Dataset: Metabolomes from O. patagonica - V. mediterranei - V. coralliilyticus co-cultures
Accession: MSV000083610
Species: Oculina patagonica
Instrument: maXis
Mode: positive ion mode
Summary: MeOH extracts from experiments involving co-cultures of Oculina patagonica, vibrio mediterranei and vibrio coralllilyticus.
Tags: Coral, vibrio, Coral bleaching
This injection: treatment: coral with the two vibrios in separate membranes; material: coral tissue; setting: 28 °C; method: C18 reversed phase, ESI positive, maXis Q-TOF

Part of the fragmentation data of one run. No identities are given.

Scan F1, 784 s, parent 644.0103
m/z=206.887, intensity=0.09 | m/z=337.890, intensity=0.10 | m/z=354.880, intensity=0.13 | m/z=387.838, intensity=0.11 | m/z=428.289, intensity=0.11 | m/z=435.986, intensity=0.12 | m/z=473.709, intensity=0.10 | m/z=582.018, intensity=0.12 | m/z=602.034, intensity=0.13 | m/z=603.020, intensity=0.11 | m/z=622.035, intensity=0.11 | m/z=637.979, intensity=0.14 | m/z=641.944, intensity=0.09 | m/z=644.009, intensity=1.00

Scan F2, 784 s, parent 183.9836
m/z=97.970, intensity=1.00 | m/z=97.998, intensity=0.09 | m/z=98.973, intensity=0.12 | m/z=100.936, intensity=0.14 | m/z=101.943, intensity=0.10 | m/z=113.965, intensity=0.17 | m/z=118.945, intensity=0.25 | m/z=126.966, intensity=0.07 | m/z=128.963, intensity=0.08 | m/z=131.975, intensity=0.19 | m/z=141.956, intensity=0.07 | m/z=148.983, intensity=0.20 | m/z=156.944, intensity=0.07 | m/z=161.911, intensity=0.07

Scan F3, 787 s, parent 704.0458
m/z=257.081, intensity=0.07 | m/z=274.882, intensity=0.06 | m/z=290.977, intensity=0.08 | m/z=292.883, intensity=0.11 | m/z=350.937, intensity=0.07 | m/z=362.868, intensity=0.07 | m/z=390.871, intensity=0.09 | m/z=417.064, intensity=0.07 | m/z=510.872, intensity=0.07 | m/z=602.040, intensity=0.07 | m/z=606.700, intensity=0.07 | m/z=622.021, intensity=0.06 | m/z=644.012, intensity=1.00 | m/z=645.026, intensity=0.06

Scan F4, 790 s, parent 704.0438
m/z=178.974, intensity=0.13 | m/z=262.931, intensity=0.07 | m/z=391.108, intensity=0.09 | m/z=517.951, intensity=0.14 | m/z=582.044, intensity=0.07 | m/z=602.030, intensity=0.11 | m/z=644.003, intensity=1.00 | m/z=645.009, intensity=0.11 | m/z=653.943, intensity=0.07 | m/z=669.670, intensity=0.05 | m/z=680.986, intensity=0.07 | m/z=685.058, intensity=0.04 | m/z=685.984, intensity=0.17 | m/z=694.068, intensity=0.06

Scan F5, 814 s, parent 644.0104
m/z=163.059, intensity=0.16 | m/z=248.998, intensity=0.23 | m/z=268.987, intensity=0.23 | m/z=269.921, intensity=0.10 | m/z=341.237, intensity=0.11 | m/z=415.838, intensity=0.11 | m/z=470.323, intensity=0.10 | m/z=476.978, intensity=0.12 | m/z=518.006, intensity=0.10 | m/z=582.004, intensity=0.12 | m/z=586.003, intensity=0.13 | m/z=602.036, intensity=0.12 | m/z=603.011, intensity=0.12 | m/z=644.013, intensity=1.00

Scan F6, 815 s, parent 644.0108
m/z=270.010, intensity=0.08 | m/z=310.994, intensity=0.11 | m/z=338.990, intensity=0.13 | m/z=413.808, intensity=0.11 | m/z=416.145, intensity=0.08 | m/z=421.833, intensity=0.09 | m/z=454.181, intensity=0.09 | m/z=476.040, intensity=0.08 | m/z=540.013, intensity=0.19 | m/z=577.573, intensity=0.08 | m/z=579.948, intensity=0.09 | m/z=602.028, intensity=0.14 | m/z=641.540, intensity=0.15 | m/z=644.010, intensity=1.00

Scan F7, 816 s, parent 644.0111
m/z=191.954, intensity=0.14 | m/z=275.119, intensity=0.11 | m/z=276.885, intensity=0.10 | m/z=291.920, intensity=0.13 | m/z=409.791, intensity=0.11 | m/z=410.822, intensity=0.09 | m/z=466.713, intensity=0.14 | m/z=520.808, intensity=0.14 | m/z=582.000, intensity=0.09 | m/z=589.328, intensity=0.13 | m/z=601.972, intensity=0.10 | m/z=602.016, intensity=0.24 | m/z=639.945, intensity=0.12 | m/z=644.018, intensity=1.00

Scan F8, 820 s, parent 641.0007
m/z=359.241, intensity=0.28 | m/z=362.834, intensity=0.16 | m/z=562.156, intensity=0.18 | m/z=569.937, intensity=0.18 | m/z=583.025, intensity=0.16 | m/z=602.028, intensity=1.00 | m/z=603.011, intensity=0.16 | m/z=604.035, intensity=0.16

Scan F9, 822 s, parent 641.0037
m/z=130.042, intensity=0.39 | m/z=335.157, intensity=0.36 | m/z=356.803, intensity=0.49 | m/z=494.813, intensity=0.33 | m/z=525.124, intensity=0.25 | m/z=542.022, intensity=0.27 | m/z=551.099, intensity=0.22 | m/z=602.021, intensity=1.00 | m/z=603.017, intensity=0.31 | m/z=604.023, intensity=0.26 | m/z=641.002, intensity=0.87

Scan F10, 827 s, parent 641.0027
m/z=352.851, intensity=0.19 | m/z=391.804, intensity=0.25 | m/z=419.166, intensity=0.19 | m/z=476.760, intensity=0.20 | m/z=488.736, intensity=0.20 | m/z=494.919, intensity=0.26 | m/z=525.809, intensity=0.20 | m/z=533.600, intensity=0.18 | m/z=541.613, intensity=0.29 | m/z=584.034, intensity=0.30 | m/z=602.024, intensity=1.00 | m/z=602.071, intensity=0.46 | m/z=603.028, intensity=0.39 | m/z=640.994, intensity=0.29

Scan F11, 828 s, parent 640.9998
m/z=300.991, intensity=0.30 | m/z=308.940, intensity=0.21 | m/z=314.228, intensity=0.34 | m/z=346.962, intensity=0.24 | m/z=372.756, intensity=0.19 | m/z=400.751, intensity=0.37 | m/z=453.164, intensity=0.22 | m/z=518.996, intensity=0.26 | m/z=582.029, intensity=0.17 | m/z=602.016, intensity=1.00 | m/z=603.013, intensity=0.47 | m/z=605.042, intensity=0.20 | m/z=625.093, intensity=0.20 | m/z=637.972, intensity=0.24

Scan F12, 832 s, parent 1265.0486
m/z=220.105, intensity=0.08 | m/z=354.736, intensity=0.08 | m/z=531.321, intensity=0.06 | m/z=554.719, intensity=0.10 | m/z=596.855, intensity=0.12 | m/z=644.015, intensity=1.00 | m/z=644.089, intensity=0.09 | m/z=645.027, intensity=0.17 | m/z=646.018, intensity=0.08 | m/z=658.885, intensity=0.07 | m/z=887.665, intensity=0.07 | m/z=996.575, intensity=0.07 | m/z=1136.602, intensity=0.08 | m/z=1213.897, intensity=0.05
